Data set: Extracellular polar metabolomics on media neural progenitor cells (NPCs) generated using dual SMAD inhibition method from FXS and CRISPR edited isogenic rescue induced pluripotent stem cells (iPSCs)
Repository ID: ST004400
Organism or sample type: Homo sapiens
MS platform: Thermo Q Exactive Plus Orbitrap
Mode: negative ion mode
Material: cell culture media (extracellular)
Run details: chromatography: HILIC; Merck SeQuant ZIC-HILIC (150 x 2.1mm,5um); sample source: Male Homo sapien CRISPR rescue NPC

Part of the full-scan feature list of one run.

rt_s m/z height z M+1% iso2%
12 106.040 1.4e7 - - -
12 131.035 1.4e6 1 7 -
12 133.051 1.1e6 1 5 -
19 94.979 8.8e6 - - -
31 161.045 3.4e6 - - -
31 125.023 1.6e6 - - -
32 106.040 8.5e6 - - -
32 116.927 2.3e6 - - -
37 106.040 1.2e7 - - -
38 94.979 8.3e6 - - -
47 134.046 8.8e6 - - -
48 106.040 1.7e7 - - -
48 83.024 4.7e6 - - -
48 132.056 4.2e6 - - -
48 105.045 1.3e6 - - -
53 131.035 1.6e6 - - -
54 134.046 8.5e6 - - -
71 94.979 8.9e6 - - -
73 131.035 1.2e6 1 9 -
77 106.040 1.1e7 - - -
90 76.969 2.7e6 - - -
90 154.946 1.7e6 - - -
93 94.979 8.7e6 - - -
96 106.040 1.3e7 - - -
96 107.035 7.0e6 - - -
96 133.051 1.2e6 - - -
96 131.034 1.2e6 - - -
99 106.040 9.6e6 - - -
100 161.045 3.3e6 - - -
100 131.034 9.9e5 - - -
108 134.046 8.1e6 - - -
110 161.045 3.2e6 - - -
116 374.245 1.1e6 1 23 -
116 236.096 1.4e7 1 9 5
121 131.035 1.5e6 1 7 -
121 125.023 1.2e6 - - -
121 133.051 9.9e5 - - -
122 106.040 1.4e7 - - -
126 161.045 3.3e6 - - -
131 143.107 1.1e7 1 8 -
132 106.040 1.0e7 - - -
132 125.023 1.2e6 - - -
134 375.181 1.2e6 1 26 4
134 301.145 8.7e5 1 20 4
142 213.963 1.0e7 1 6 8
142 94.979 8.0e6 - - -
142 154.946 1.1e6 - - -
144 129.055 2.2e7 1 6 1
144 89.023 1.5e6 - - -
146 125.023 1.5e6 - - -
146 119.906 1.3e6 - - -
148 116.901 9.5e5 - - -
149 117.909 1.7e6 1 14 -
149 89.023 1.4e6 - - -
149 118.898 1.0e6 - - -
149 118.899 9.4e5 - - -
151 222.897 3.1e6 - - -
152 160.896 6.7e7 1 2 97
152 164.890 2.3e7 1 2 11
152 324.798 5.3e6 - - -
152 326.795 4.6e6 1 5 48
152 109.039 3.6e6 - - -
152 224.894 3.1e6 - - -
152 322.801 2.8e6 1 4 -
152 154.946 2.2e6 - - -
152 82.028 1.6e6 - - -
152 91.029 1.6e6 - - -
152 121.051 1.4e6 - - -
152 92.927 1.4e6 - - -
152 136.050 1.1e6 - - -
152 133.051 1.1e6 - - -
152 82.040 1.0e6 - - -
152 124.050 9.2e5 - - -
154 118.903 2.1e8 1 1 34
154 116.906 2.1e8 - - -
154 122.897 8.7e6 - - -
154 226.891 1.1e6 - - -
154 94.924 8.9e5 - - -
155 131.034 9.8e5 - - -
158 180.033 4.4e6 1 5 4
159 134.046 9.1e6 - - -
159 154.946 2.2e6 - - -
159 89.023 1.7e6 - - -
159 80.915 8.3e5 - - -
161 140.950 1.1e6 - - -
161 124.050 9.0e5 - - -
161 82.040 8.5e5 - - -
162 106.040 1.2e7 - - -
162 107.035 4.7e6 - - -
162 132.056 4.1e6 - - -
162 122.897 3.5e6 - - -
162 109.039 3.4e6 - - -
162 82.028 1.4e6 - - -
162 133.051 1.3e6 - - -
162 131.035 1.1e6 - - -
168 371.060 8.4e5 1 21 4
169 94.979 8.8e6 - - -
172 76.969 2.7e6 - - -
175 94.979 9.1e6 - - -
175 132.056 2.6e6 - - -
175 133.051 8.7e5 - - -
176 125.023 1.2e6 - - -
176 98.948 8.5e5 - - -
184 82.945 4.6e6 - - -
184 84.942 3.0e6 - - -
184 89.023 1.5e6 - - -
188 94.979 8.6e6 - - -
189 353.049 1.5e7 1 22 5
191 82.945 9.2e7 - - -
191 106.040 1.8e7 - - -
191 107.035 8.6e6 - - -
191 120.055 1.8e6 - - -
191 121.051 1.6e6 - - -
191 92.024 1.4e6 - - -
191 122.035 1.2e6 - - -
191 105.045 1.2e6 - - -
191 133.051 1.2e6 - - -
192 84.942 6.1e7 - - -
192 129.935 5.5e6 - - -
192 128.936 1.1e6 - - -
193 107.035 6.3e6 - - -
193 128.926 1.6e6 - - -
193 130.935 1.2e6 - - -
195 128.937 2.1e6 - - -
195 135.011 1.5e6 - - -
195 126.949 8.6e5 - - -
196 72.942 9.5e5 - - -
198 126.935 4.9e8 1 2 69
198 82.945 1.9e8 1 1 69
198 130.929 6.0e7 1 2 1
198 86.939 2.3e7 - - -
198 256.876 3.4e6 - - -
198 254.879 3.0e6 - - -
198 258.873 1.5e6 - - -
198 128.884 9.3e5 - - -
198 128.924 8.4e5 - - -
199 128.927 2.7e6 - - -
201 84.942 1.2e8 - - -
201 128.927 2.3e6 - - -
201 126.944 8.8e5 - - -
201 72.942 8.6e5 - - -
202 82.945 1.7e8 - - -
202 106.040 1.4e7 - - -
202 117.018 3.0e6 - - -
202 131.034 1.8e6 - - -
202 72.992 1.3e6 - - -
203 118.040 1.8e6 - - -
203 75.007 1.4e6 - - -
205 94.979 1.0e7 - - -
206 161.045 3.8e6 - - -
208 154.946 2.2e6 - - -
208 125.023 1.4e6 - - -
209 89.023 1.6e6 - - -
212 107.035 9.9e6 1 5 -
212 83.024 4.5e6 1 4 -
212 132.056 4.4e6 1 7 -
212 145.051 3.9e6 1 9 4
212 109.039 3.7e6 1 5 -
212 91.029 2.4e6 1 5 -
212 131.035 1.9e6 1 7 25
212 118.040 1.8e6 1 7 -
212 121.051 1.8e6 1 5 -
212 134.035 1.7e6 1 7 -
212 120.056 1.7e6 1 8 6
212 148.051 1.6e6 1 9 -
212 82.028 1.6e6 - - -
212 92.024 1.5e6 - - -
212 157.051 1.5e6 - - -
212 130.040 1.5e6 - - -
212 133.051 1.4e6 - - -
212 105.045 1.3e6 - - -
212 159.067 1.3e6 - - -
212 136.050 1.2e6 - - -
212 123.055 1.2e6 - - -
212 186.078 1.2e6 1 8 -
212 122.035 1.1e6 - - -
212 150.066 1.1e6 1 8 -
212 163.062 1.1e6 1 8 -
212 147.067 1.0e6 - - -
212 90.008 9.7e5 - - -
212 82.040 9.6e5 - - -
212 124.050 9.5e5 - - -
212 175.062 8.4e5 - - -
221 133.991 1.1e6 - - -
222 137.035 9.8e5 - - -
223 168.066 5.6e6 1 9 -
223 133.051 1.1e6 1 5 -
225 150.055 1.4e6 1 11 -
225 131.035 1.1e6 - - -
226 152.001 4.4e6 1 4 5
232 131.035 9.9e5 - - -
236 106.040 1.4e7 - - -
236 131.035 1.5e6 - - -
236 136.990 1.2e6 - - -
238 311.169 9.0e5 - - -
239 94.979 1.0e7 - - -
244 131.035 9.8e5 - - -
244 325.185 8.6e5 - - -
248 134.046 7.2e6 - - -
248 131.034 1.3e6 - - -
249 92.974 5.5e6 - - -
251 154.946 2.6e6 - - -
252 94.971 6.5e6 - - -
252 75.007 1.6e6 - - -
255 220.101 2.7e6 1 10 4
258 92.974 5.7e7 1 2 39
259 134.046 6.8e6 - - -
259 116.906 2.9e6 - - -
259 118.903 2.8e6 - - -
259 87.007 1.4e6 - - -
259 120.900 9.5e5 - - -
259 162.893 9.2e5 - - -
259 160.896 8.4e5 - - -
261 94.979 1.1e7 - - -
262 106.040 1.2e7 - - -
262 107.035 7.3e6 - - -
262 110.975 6.4e6 - - -
262 131.034 1.2e6 - - -
264 75.007 5.1e6 1 3 -
268 82.945 1.2e6 - - -
269 92.974 1.7e7 - - -
269 218.103 1.3e7 1 9 1
269 131.035 1.2e6 - - -
269 133.051 9.9e5 - - -
271 94.979 1.1e7 - - -
271 134.046 6.9e6 - - -
275 84.950 1.4e6 - - -
277 82.953 3.7e6 - - -
279 134.046 7.6e6 - - -
281 94.979 1.4e7 - - -
281 154.946 2.5e6 - - -
281 125.023 1.6e6 - - -
282 131.034 1.4e6 - - -
282 133.051 9.1e5 - - -
285 94.979 1.4e7 - - -
289 338.037 2.7e6 - - -
290 237.124 1.0e6 - - -
291 164.071 3.4e7 1 10 -
291 147.044 1.6e6 1 9 -
294 106.040 1.2e7 - - -
294 107.035 6.9e6 - - -
294 91.029 1.5e6 - - -
294 133.051 9.4e5 - - -
297 89.023 3.8e6 - - -
299 94.979 1.6e7 - - -
299 106.040 1.0e7 - - -
299 76.969 4.3e6 - - -
299 154.946 3.1e6 - - -
301 118.903 7.4e6 - - -
301 116.906 7.0e6 - - -
301 128.932 5.2e6 - - -
301 82.945 2.7e6 - - -
301 120.900 2.6e6 - - -
301 162.893 2.4e6 - - -
301 160.896 2.3e6 - - -
301 92.974 2.2e6 - - -
301 84.942 2.0e6 - - -
301 91.029 1.3e6 - - -
302 134.046 7.5e6 - - -
304 76.969 4.8e6 - - -
305 89.023 6.7e7 - - -
305 232.924 2.1e6 - - -
307 172.957 9.3e6 - - -
307 154.946 3.8e6 - - -
307 156.962 2.1e6 - - -
307 133.013 9.5e5 - - -
307 292.892 8.5e5 - - -
308 94.979 1.9e7 - - -
308 173.957 1.1e6 1 14 -
308 95.979 9.9e5 - - -
310 251.071 1.3e6 1 9 -
311 89.023 8.9e7 1 3 -
311 187.041 1.4e6 1 7 -
312 130.086 1.8e7 - - -
312 94.979 1.7e7 - - -
317 89.023 8.2e7 - - -
317 106.040 6.8e6 - - -
317 107.035 4.1e6 - - -
317 126.935 2.1e6 - - -
317 83.024 1.5e6 - - -
317 146.965 1.1e6 - - -
320 130.086 3.5e7 - - -
321 209.948 3.6e6 1 11 13
321 411.057 1.2e6 1 17 9
322 94.979 1.7e7 - - -
322 116.906 8.9e6 - - -
322 118.903 8.6e6 - - -
322 126.935 7.4e6 - - -
322 241.899 6.7e6 - - -
322 128.932 4.6e6 - - -
322 120.900 3.0e6 - - -
322 162.893 2.8e6 - - -
322 82.945 2.7e6 - - -
322 160.896 2.7e6 - - -
322 84.942 1.9e6 - - -
322 92.974 1.5e6 - - -
324 89.023 3.3e7 - - -
325 94.979 1.8e7 - - -
325 79.955 1.5e6 - - -
328 259.073 1.1e6 - - -
329 106.040 1.4e7 1 6 -
329 122.974 2.0e6 - - -
329 235.076 1.7e6 - - -
329 157.051 1.6e6 - - -
329 91.029 1.4e6 - - -
329 130.040 1.4e6 - - -
329 133.051 1.0e6 - - -
331 237.101 3.0e6 - - -
331 237.057 1.1e6 - - -
332 76.969 6.3e6 - - -
332 236.971 1.4e6 - - -
334 128.932 1.5e6 - - -
335 106.040 2.2e7 - - -
335 107.035 1.1e7 - - -
335 235.076 5.4e6 - - -
335 132.056 4.6e6 - - -
335 145.051 3.5e6 - - -
335 109.039 2.9e6 - - -
335 131.035 2.8e6 - - -
335 118.040 2.6e6 - - -
335 171.067 2.3e6 - - -
335 121.051 2.3e6 - - -
335 130.040 1.9e6 - - -
335 148.051 1.7e6 - - -
335 134.035 1.5e6 - - -
335 105.044 1.4e6 - - -
335 159.067 1.4e6 - - -
335 83.024 1.4e6 - - -
335 133.051 1.0e6 - - -
335 121.040 1.0e6 - - -
335 163.061 9.9e5 - - -
335 123.055 8.5e5 - - -
335 237.091 1.2e9 1 9 4
335 497.173 2.7e6 - - -
336 79.955 6.1e6 - - -
336 713.290 1.3e6 1 33 -
337 475.190 1.6e8 1 19 8
337 240.098 8.7e5 - - -
338 237.079 9.4e6 - - -
338 237.081 8.0e6 - - -
338 238.089 5.9e6 - - -
338 131.090 2.3e6 - - -
338 236.977 1.4e6 - - -
338 237.104 5.9e6 1 8 -
338 240.090 4.6e6 - - -
338 237.107 2.9e6 - - -
339 128.034 4.2e7 1 6 -
339 239.095 8.0e6 - - -
339 76.969 6.0e6 - - -
339 237.072 2.2e6 - - -
339 237.128 1.8e6 - - -
339 75.007 1.8e6 - - -
339 237.059 1.4e6 - - -
341 79.955 5.6e6 - - -
341 148.043 1.9e6 - - -
341 95.979 1.4e6 - - -
341 237.211 1.3e6 - - -
341 237.061 9.8e5 - - -
343 75.007 2.0e6 - - -
343 236.971 8.4e5 - - -
345 106.040 9.2e6 - - -
345 107.035 4.9e6 - - -
345 145.051 1.7e6 - - -
345 125.023 1.7e6 - - -
345 237.054 1.3e6 - - -
345 91.029 1.0e6 - - -
345 237.065 9.9e5 - - -
345 120.055 8.7e5 - - -
345 157.051 8.5e5 - - -
346 94.979 1.9e7 - - -
346 134.046 8.3e6 - - -
346 148.043 3.8e6 - - -
348 79.955 1.5e6 - - -
349 203.082 3.5e6 - - -
351 125.023 1.6e6 - - -
352 94.979 2.3e7 - - -
352 107.035 5.1e6 - - -
353 76.969 6.1e6 - - -
355 134.046 8.1e6 - - -
355 124.990 1.3e6 - - -
356 126.935 1.5e6 - - -
356 128.932 9.8e5 - - -
358 411.057 6.3e6 1 16 9
359 94.979 2.5e7 - - -
359 154.946 2.4e6 - - -
359 124.990 2.2e6 - - -
360 76.969 6.8e6 - - -
360 107.035 5.6e6 - - -
360 118.040 1.1e6 1 7 -
360 91.029 1.0e6 - - -
360 157.051 9.5e5 1 11 -
360 130.040 9.3e5 - - -
360 171.067 9.1e5 1 8 -
362 106.040 9.4e6 - - -
362 489.034 2.6e6 1 23 14
363 94.979 2.4e7 - - -
363 161.045 4.4e6 - - -
365 154.946 4.0e6 - - -
366 113.023 8.3e5 1 6 -
369 94.979 2.8e7 - - -
